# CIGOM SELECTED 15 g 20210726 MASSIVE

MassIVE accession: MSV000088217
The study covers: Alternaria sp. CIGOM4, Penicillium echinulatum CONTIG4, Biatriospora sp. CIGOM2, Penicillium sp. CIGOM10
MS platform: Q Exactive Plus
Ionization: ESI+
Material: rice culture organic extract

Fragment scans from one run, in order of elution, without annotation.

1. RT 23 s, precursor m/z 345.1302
{"ms2": [[345.131,100],[320.341,3],[306.343,3],[298.345,3],[297.843,14],[297.338,3],[293.851,3],[292.347,20],[284.348,13],[283.343,15],[282.344,3],[280.867,10],[276.873,12],[275.345,4],[274.341,4],[271.850,3],[254.888,10],[253.882,4],[236.880,3],[226.893,17],[208.883,5],[159.969,4],[121.110,2],[113.964,3],[89.060,6],[84.959,3],[73.102,3]]}

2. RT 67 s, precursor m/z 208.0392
{"ms2": [[184.969,2],[181.134,2],[162.007,2],[161.096,3],[143.997,13],[133.101,2],[125.986,9],[119.086,4],[105.070,2],[102.970,6],[89.060,2],[84.960,31],[74.032,3],[73.029,100]]}

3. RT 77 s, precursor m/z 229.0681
{"ms2": [[229.068,100],[227.139,11],[204.969,1],[197.114,1],[186.956,3],[181.951,18],[181.133,7],[179.972,2],[178.057,1],[163.964,1],[163.940,27],[161.961,3],[159.967,1],[153.956,1],[153.139,1],[146.961,2],[141.958,1],[135.945,3],[131.974,1],[128.951,6],[114.972,1],[114.055,1],[113.963,3],[105.935,1],[87.100,1],[86.096,12],[73.028,1],[55.935,2]]}

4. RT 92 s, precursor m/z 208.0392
{"ms2": [[189.091,3],[185.965,2],[184.969,5],[181.951,2],[181.133,7],[173.080,2],[173.065,5],[164.059,2],[163.940,2],[162.007,4],[155.975,3],[153.959,3],[153.139,4],[152.065,2],[143.997,26],[125.986,17],[120.981,4],[115.964,2],[113.964,3],[102.970,12],[89.060,2],[86.097,5],[84.960,60],[74.032,3],[73.028,100],[69.070,3],[68.050,3],[56.965,3]]}

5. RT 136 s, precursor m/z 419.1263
{"ms2": [[396.112,3],[378.099,14],[373.119,2],[360.089,4],[355.083,2],[350.076,3],[337.070,4],[332.092,4],[328.092,4],[327.089,31],[319.061,4],[311.084,2],[310.080,16],[309.078,100],[302.806,2],[293.082,2],[292.070,11],[291.068,72],[275.072,8],[266.910,3],[248.900,2],[220.141,9],[219.138,46],[180.855,2],[140.069,2],[96.917,3],[73.028,2],[71.085,2]]}

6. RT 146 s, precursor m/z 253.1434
{"ms2": [[253.142,100],[251.125,21],[235.133,30],[231.032,28],[209.117,30],[207.102,25],[196.037,35],[193.086,26],[191.106,23],[189.127,21],[167.070,28],[165.091,51],[161.096,48],[159.117,21],[149.060,24],[147.080,36],[145.101,29],[141.055,32],[133.101,24],[131.086,27],[125.060,47],[121.065,25],[119.086,33],[93.070,28],[83.086,36],[81.070,28],[71.049,93],[59.050,28]]}

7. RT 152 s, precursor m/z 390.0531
{"ms2": [[368.043,3],[367.037,11],[357.998,3],[350.030,10],[349.027,41],[346.022,12],[345.024,18],[344.022,100],[343.026,3],[342.027,3],[339.990,6],[328.011,3],[327.131,5],[327.014,8],[326.011,42],[312.998,6],[311.995,40],[308.000,5],[280.028,5],[279.030,4],[149.023,14]]}

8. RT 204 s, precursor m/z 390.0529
{"ms2": [[390.053,3],[369.037,2],[368.040,3],[367.037,14],[358.000,2],[351.027,3],[350.030,10],[349.027,46],[346.022,16],[345.025,19],[344.021,100],[343.024,3],[342.027,2],[341.989,3],[339.990,6],[328.013,4],[327.014,7],[326.011,42],[312.999,8],[311.995,44],[307.999,5],[254.081,3]]}

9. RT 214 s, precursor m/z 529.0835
{"ms2": [[529.083,100],[527.075,7],[519.100,1],[502.090,2],[501.090,9],[500.083,1],[330.027,1],[329.029,1],[328.026,6],[323.993,3],[312.054,1],[310.015,4],[254.081,1],[238.085,1],[180.081,1]]}

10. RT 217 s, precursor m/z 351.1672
{"ms2": [[351.169,100],[349.195,5],[345.029,2],[333.158,4],[329.022,2],[328.024,12],[327.062,2],[327.019,34],[326.062,2],[321.167,3],[310.016,7],[309.007,2],[284.113,17],[283.100,10],[282.097,64],[282.020,3],[281.089,35],[264.086,2],[263.079,5],[250.120,6],[238.086,2],[228.137,2],[188.032,3],[169.035,2],[168.042,27],[139.060,6],[137.045,9],[70.065,2]]}

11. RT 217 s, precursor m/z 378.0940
{"ms2": [[378.095,64],[376.173,27],[355.011,62],[333.028,17],[332.022,45],[331.029,24],[330.065,19],[330.027,44],[328.025,35],[314.011,16],[313.057,16],[312.054,35],[312.020,16],[311.023,54],[310.015,51],[297.008,17],[293.012,21],[292.004,20],[288.026,15],[287.024,100],[281.013,98],[275.054,20],[269.013,36],[239.090,27],[238.086,63],[178.047,16],[132.044,15],[105.034,39]]}

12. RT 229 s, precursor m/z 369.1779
{"ms2": [[369.178,75],[367.241,10],[367.167,59],[350.163,5],[349.159,9],[295.062,2],[277.140,4],[267.118,21],[266.115,100],[242.980,2]]}

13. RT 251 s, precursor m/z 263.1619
{"ms2": [[263.162,100],[236.071,25],[217.123,17],[210.118,10],[203.142,12],[203.108,11],[198.108,10],[189.104,12],[180.098,10],[175.111,11],[147.117,10],[145.102,13],[135.117,10],[131.086,11],[121.101,19],[119.086,12],[109.101,16],[107.086,19],[99.044,14],[97.991,22],[95.085,17],[93.070,17],[81.070,15],[79.054,10],[69.070,11],[67.054,10],[56.965,16],[55.055,10]]}

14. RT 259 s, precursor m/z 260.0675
{"ms2": [[260.068,100],[238.086,12],[220.076,4],[192.081,7],[139.023,3],[87.058,3],[53.966,3]]}

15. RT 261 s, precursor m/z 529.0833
{"ms2": [[529.083,100],[527.073,8],[502.091,2],[501.091,3],[330.027,1],[328.028,3],[323.994,1],[310.016,2],[259.060,1],[238.086,2],[96.924,1]]}

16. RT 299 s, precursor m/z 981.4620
{"ms2": [[528.231,6],[527.227,26],[510.221,3],[509.217,13],[492.209,6],[491.206,22],[473.196,3],[456.246,7],[455.242,33],[437.232,4],[419.222,5],[373.128,3],[325.143,3],[291.086,17],[255.137,4],[243.174,15],[232.068,10],[231.065,100],[219.065,5],[203.143,2],[201.127,3],[195.065,10],[189.163,3],[185.132,4],[149.096,2],[135.044,2]]}

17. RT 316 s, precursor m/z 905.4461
{"ms2": [[454.230,15],[453.227,66],[435.217,8],[325.142,3],[259.169,6],[232.069,10],[231.065,100],[219.065,7],[217.159,10],[135.044,6],[133.101,3]]}

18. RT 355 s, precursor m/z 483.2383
{"ms2": [[481.272,5],[261.071,3],[260.068,18],[243.174,9],[238.086,6],[232.068,12],[231.065,100],[219.065,4],[212.237,3],[189.164,4],[184.074,5],[135.044,5],[133.101,4],[131.085,4],[119.086,3],[109.101,3],[95.085,2],[86.096,3],[59.903,3]]}

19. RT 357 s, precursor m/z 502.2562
{"ms2": [[502.256,11],[480.241,2],[479.241,7],[463.236,2],[462.233,29],[461.230,100]]}

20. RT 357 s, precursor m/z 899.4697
{"ms2": [[503.260,3],[502.256,13],[479.240,7],[463.235,2],[462.233,25],[461.230,100]]}

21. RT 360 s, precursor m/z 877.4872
{"ms2": [[440.251,11],[439.248,46],[232.069,11],[231.065,100]]}

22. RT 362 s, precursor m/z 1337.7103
{"ms2": [[503.259,4],[502.256,19],[479.240,9],[462.233,22],[461.230,100]]}

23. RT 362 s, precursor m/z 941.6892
{"ms2": [[941.689,100],[925.684,2],[924.682,12],[923.678,23],[906.670,2],[905.665,3],[642.464,4],[641.460,16],[625.457,1],[624.452,5],[623.449,17],[606.441,1],[605.438,4],[341.229,3],[323.219,3],[305.209,1],[279.229,1]]}

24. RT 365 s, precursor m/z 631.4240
{"ms2": [[376.216,5],[359.207,4],[358.205,16],[354.203,6],[353.200,36],[336.192,17],[335.189,100],[335.155,4],[318.182,5],[317.178,26]]}

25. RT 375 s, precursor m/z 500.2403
{"ms2": [[500.241,13],[478.230,3],[477.226,8],[461.228,4],[460.217,27],[459.214,100],[205.061,2],[147.080,8],[86.096,3],[59.049,5]]}

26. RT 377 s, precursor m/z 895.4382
{"ms2": [[501.243,3],[500.241,17],[477.224,7],[461.223,3],[460.217,23],[459.214,100],[184.073,16],[132.102,3],[86.096,8]]}

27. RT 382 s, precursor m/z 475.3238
{"ms2": [[385.256,9],[282.175,4],[281.172,32],[237.145,3],[221.114,5],[193.120,21],[178.092,7],[177.088,100]]}

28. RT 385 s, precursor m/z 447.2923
{"ms2": [[430.200,3],[282.174,4],[281.172,34],[267.156,4],[253.140,10],[221.114,8],[193.119,7],[178.093,7],[177.088,100],[163.073,16],[86.096,7]]}

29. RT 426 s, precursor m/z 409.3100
{"ms2": [[409.307,52],[391.299,23],[381.314,12],[283.168,10],[282.160,13],[267.174,22],[191.107,17],[187.112,10],[175.112,10],[173.096,14],[159.117,9],[149.133,10],[147.117,14],[145.101,10],[133.101,10],[131.086,13],[123.117,11],[109.101,16],[107.086,14],[105.070,9],[95.086,25],[93.070,10],[83.086,33],[81.070,20],[71.086,9],[70.065,17],[69.070,100],[57.070,21]]}

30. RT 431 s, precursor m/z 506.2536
{"ms2": [[466.173,3],[465.297,5],[465.171,11],[462.163,8],[461.170,8],[460.166,35],[444.150,4],[443.157,6],[442.155,18],[440.154,3],[437.150,13],[424.147,3],[362.198,3],[302.155,5],[261.114,9],[260.107,11],[249.113,7],[247.099,6],[246.091,7],[191.036,3],[184.073,4],[121.065,5],[119.049,12],[111.044,3],[106.073,7],[105.070,100],[86.096,4],[67.054,3]]}

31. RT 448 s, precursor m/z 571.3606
{"ms2": [[524.478,2],[317.208,2],[294.139,11],[293.136,100],[276.129,3],[275.125,9],[172.144,2],[155.118,3],[130.086,4],[95.086,2],[89.060,2],[81.070,2]]}

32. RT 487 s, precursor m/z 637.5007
{"ms2": [[637.501,100],[336.259,1],[335.255,8],[326.238,2],[325.235,13]]}

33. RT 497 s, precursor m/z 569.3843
{"ms2": [[569.386,16],[552.374,11],[551.370,37],[340.087,12],[339.084,22],[330.179,13],[329.175,98],[327.160,4],[314.185,3],[313.180,12],[312.327,3],[311.295,3],[287.125,4],[284.295,5],[283.264,2],[280.196,15],[279.193,100],[278.180,3],[277.178,9],[109.102,2],[95.085,3],[89.060,3],[81.070,3],[73.028,2]]}

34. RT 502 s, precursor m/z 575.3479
{"ms2": [[265.069,5],[264.065,36],[239.118,3],[237.074,3],[236.070,25],[208.076,3],[178.069,8],[177.066,100],[147.027,4],[146.024,57]]}

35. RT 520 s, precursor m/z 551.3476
{"ms2": [[313.180,3],[265.068,7],[264.065,40],[239.117,3],[238.086,4],[237.073,3],[236.070,26],[208.075,2],[178.069,8],[177.066,100],[147.027,4],[146.024,57],[89.060,3],[71.085,2]]}

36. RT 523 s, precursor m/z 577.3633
{"ms2": [[265.069,5],[264.065,39],[239.118,2],[237.073,3],[236.070,27],[208.076,3],[178.069,8],[177.066,100],[147.027,4],[146.024,57],[95.086,3],[81.070,3],[67.054,2]]}

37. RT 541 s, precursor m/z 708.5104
{"ms2": [[609.393,2],[608.395,9],[607.391,21],[553.334,5],[552.332,30],[551.328,69],[497.272,6],[496.269,40],[495.266,100],[440.206,5],[439.203,13],[57.070,3]]}

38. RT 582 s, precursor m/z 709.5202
{"ms2": [[663.477,5],[560.400,7],[559.396,24],[515.371,6],[513.351,2],[483.343,2],[469.327,3],[455.313,4],[437.301,9],[426.283,6],[385.255,4],[281.172,23],[276.268,3],[237.145,7],[221.113,5],[193.119,17],[178.091,5],[177.088,100],[163.073,3],[81.070,2],[59.050,5]]}
